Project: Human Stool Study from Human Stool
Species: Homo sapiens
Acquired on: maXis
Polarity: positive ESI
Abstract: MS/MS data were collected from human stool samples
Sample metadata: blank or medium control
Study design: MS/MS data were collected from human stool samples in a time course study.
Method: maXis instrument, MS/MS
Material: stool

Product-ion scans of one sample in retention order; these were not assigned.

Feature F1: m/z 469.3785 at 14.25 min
<peaks>
54.8936; 12.6
76.9188; 10.7
104.9688; 8.9
109.1088; 10.7
145.0188; 10.1
155.0115; 10.9
162.7987; 11.1
176.9880; 8.9
183.0638; 13.1
212.2356; 8.9
219.0188; 9.2
235.0674; 11.2
284.9297; 10.2
287.1740; 34.3
312.2601; 10.1
331.1974; 11.2
339.1779; 9.7
392.9756; 9.4
397.2705; 9.7
405.2418; 11.4
411.1655; 10.7
421.4098; 10.7
451.4369; 9.2
463.2282; 10.7
466.5327; 19.1
467.3648; 10.1
467.5361; 14.9
469.3844; 100.0
</peaks>

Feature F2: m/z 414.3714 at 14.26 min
<peaks>
98.1060; 7.9
109.0638; 6.1
117.0708; 7.8
119.0835; 8.1
137.0711; 9.2
146.8558; 7.5
159.1620; 7.9
162.0336; 7.5
163.1412; 6.8
183.1768; 6.9
191.1001; 5.9
195.0692; 7.3
215.1792; 8.2
227.1383; 6.0
235.1617; 7.5
287.1990; 8.4
294.1871; 7.3
324.1597; 6.5
325.2052; 8.8
328.0793; 6.4
333.9523; 7.4
359.1175; 6.6
366.1580; 6.8
367.3240; 8.8
368.3293; 7.7
411.4477; 7.3
412.3610; 6.0
414.3698; 100.0
</peaks>

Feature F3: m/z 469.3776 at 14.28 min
<peaks>
107.0815; 7.5
128.9813; 6.4
130.9969; 6.4
141.0229; 6.8
176.9895; 7.5
203.0447; 7.0
239.0612; 6.9
241.0600; 6.3
271.1492; 6.8
272.9984; 6.0
286.2230; 6.3
287.1728; 21.4
293.2129; 6.6
313.1742; 6.8
315.2530; 6.2
337.2115; 7.1
339.3319; 8.7
380.3476; 6.8
411.3188; 6.6
422.4143; 6.3
427.3762; 8.4
428.1080; 6.1
452.2480; 9.0
458.6791; 6.4
462.3685; 6.1
466.5234; 14.8
467.5470; 6.0
469.3836; 100.0
</peaks>

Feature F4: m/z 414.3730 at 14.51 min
<peaks>
111.0462; 8.8
148.1038; 7.0
151.0748; 7.5
155.0263; 8.2
159.1218; 9.7
173.1146; 10.8
175.0764; 7.2
177.0928; 7.8
177.1260; 8.8
180.9961; 8.2
183.1884; 10.5
189.1377; 9.6
205.1631; 10.5
206.0438; 8.7
230.0354; 7.9
231.0283; 7.5
273.0475; 7.8
297.7640; 9.7
339.1084; 9.7
341.2791; 7.9
357.2703; 9.1
368.3254; 11.8
371.1538; 9.3
373.3052; 9.1
375.2241; 9.7
402.8644; 8.7
412.3540; 22.9
414.3746; 100.0
</peaks>

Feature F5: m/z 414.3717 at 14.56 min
<peaks>
69.9107; 6.5
133.0999; 7.9
143.0056; 9.6
150.0868; 7.8
151.0684; 9.5
151.1113; 8.4
164.0769; 8.5
167.0386; 6.8
175.1475; 7.7
199.0510; 7.1
213.1523; 7.2
242.8564; 13.5
244.1653; 6.2
256.1395; 8.9
284.0815; 7.0
285.1881; 6.4
324.2811; 6.7
349.3178; 5.8
367.3297; 6.0
374.2312; 8.1
381.0803; 6.8
397.1913; 6.2
398.3410; 6.1
400.3748; 7.0
411.4800; 8.8
412.2586; 6.1
412.3625; 33.2
414.3748; 100.0
</peaks>

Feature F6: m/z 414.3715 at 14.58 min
<peaks>
109.0694; 9.8
109.1026; 13.8
119.0901; 13.0
152.0781; 12.7
172.1213; 11.0
177.0900; 10.4
180.9855; 10.2
207.0953; 10.6
217.1256; 10.4
227.1474; 12.5
229.1922; 9.6
231.1634; 18.2
237.1228; 11.2
247.2063; 9.8
270.2466; 10.6
285.0506; 10.2
297.8706; 12.1
304.0638; 13.8
349.3334; 9.6
369.1960; 10.8
372.2578; 9.5
384.7795; 10.8
398.3650; 9.6
399.3428; 14.4
411.4517; 9.1
412.2385; 10.8
412.3555; 10.4
414.3739; 100.0
</peaks>

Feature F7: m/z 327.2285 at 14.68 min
<peaks>
75.9284; 10.3
102.0953; 11.4
115.9655; 18.2
117.9648; 12.3
124.0850; 10.1
135.9356; 11.4
182.9133; 10.3
185.0460; 10.0
187.0278; 10.5
192.8753; 10.7
202.8629; 12.5
212.8781; 14.1
215.8935; 12.1
227.9630; 11.0
230.8593; 13.9
230.8835; 19.0
231.8722; 12.1
232.8751; 10.5
233.9024; 17.4
234.8510; 11.2
235.8848; 21.2
243.8838; 16.6
251.9969; 11.2
258.8859; 14.6
262.8898; 11.0
294.2861; 13.2
325.2106; 15.5
327.2295; 100.0
</peaks>

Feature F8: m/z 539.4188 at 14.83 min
<peaks>
109.1009; 7.1
113.0959; 10.7
144.0845; 7.3
144.9711; 6.5
145.0189; 7.6
146.1606; 7.6
155.0388; 8.7
155.9858; 6.6
157.0053; 7.1
161.9806; 7.7
163.1134; 7.7
174.8268; 8.8
175.0158; 100.0
176.0193; 17.3
190.9958; 7.5
193.0220; 16.6
214.0495; 7.1
224.0514; 6.5
225.0403; 7.7
256.0983; 7.3
269.2086; 7.1
282.2854; 6.6
361.1661; 6.7
363.2468; 7.6
364.7296; 7.6
391.2912; 6.8
465.4075; 6.4
537.4415; 8.1
</peaks>

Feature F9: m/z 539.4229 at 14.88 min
<peaks>
86.0077; 6.2
95.0529; 6.3
97.0966; 6.3
107.0815; 6.4
119.0835; 8.2
159.1143; 7.3
170.0942; 7.1
171.0859; 7.0
175.0147; 100.0
176.0220; 6.1
181.1539; 7.0
184.9756; 7.4
199.0059; 9.0
199.0285; 7.1
201.1965; 6.3
218.1017; 6.5
228.1370; 6.4
268.2992; 6.3
279.0948; 6.4
285.2250; 7.9
313.2866; 7.8
339.2146; 8.3
356.3017; 7.6
440.2390; 6.3
536.3370; 11.3
536.5693; 10.2
536.5980; 10.9
537.4481; 16.0
</peaks>

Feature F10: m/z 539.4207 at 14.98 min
<peaks>
137.1317; 7.7
142.1723; 8.0
148.9081; 6.0
149.0512; 5.4
158.1055; 6.3
165.1583; 7.8
172.0024; 6.3
175.0159; 100.0
176.0187; 19.2
187.1221; 6.9
194.0268; 5.7
197.0734; 7.4
198.9978; 5.9
203.0022; 5.6
224.0990; 5.6
244.1157; 8.1
267.0958; 7.8
282.2686; 6.0
290.9674; 6.4
311.0776; 6.8
339.1818; 5.4
347.1278; 6.4
395.1499; 6.3
414.9793; 6.0
425.2462; 5.9
467.4090; 5.7
536.3422; 10.0
537.4426; 6.5
</peaks>

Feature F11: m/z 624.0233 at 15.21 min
<peaks>
145.0095; 8.1
167.9882; 6.9
175.0170; 17.9
206.9583; 7.5
221.1513; 10.8
285.0074; 10.2
286.9975; 7.1
287.9411; 9.5
308.9293; 15.4
311.9482; 7.4
331.9561; 7.5
333.9495; 9.7
353.9486; 7.4
392.9922; 8.4
393.9661; 8.6
394.9570; 8.0
413.9740; 10.3
415.9755; 15.7
434.9673; 6.9
477.9908; 11.7
487.0229; 8.7
508.2393; 7.2
537.2621; 7.4
540.0209; 23.3
541.0022; 8.3
559.0239; 8.6
621.4221; 10.0
622.0319; 100.0
</peaks>

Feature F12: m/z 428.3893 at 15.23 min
<peaks>
130.1605; 10.4
172.9816; 7.3
174.0394; 8.2
188.1089; 10.4
189.0151; 12.6
192.9957; 11.7
222.0923; 8.2
228.0444; 10.4
233.1576; 7.8
279.0521; 9.7
284.3031; 9.9
287.2736; 11.7
305.0703; 11.3
321.0681; 10.8
322.7582; 8.6
325.2202; 7.5
339.9881; 12.2
354.0808; 7.3
357.1545; 7.7
367.1331; 7.3
375.2133; 8.8
385.1662; 14.4
399.8308; 7.7
404.3188; 7.7
425.3657; 7.5
426.3589; 8.0
426.4856; 11.3
428.3876; 100.0
</peaks>
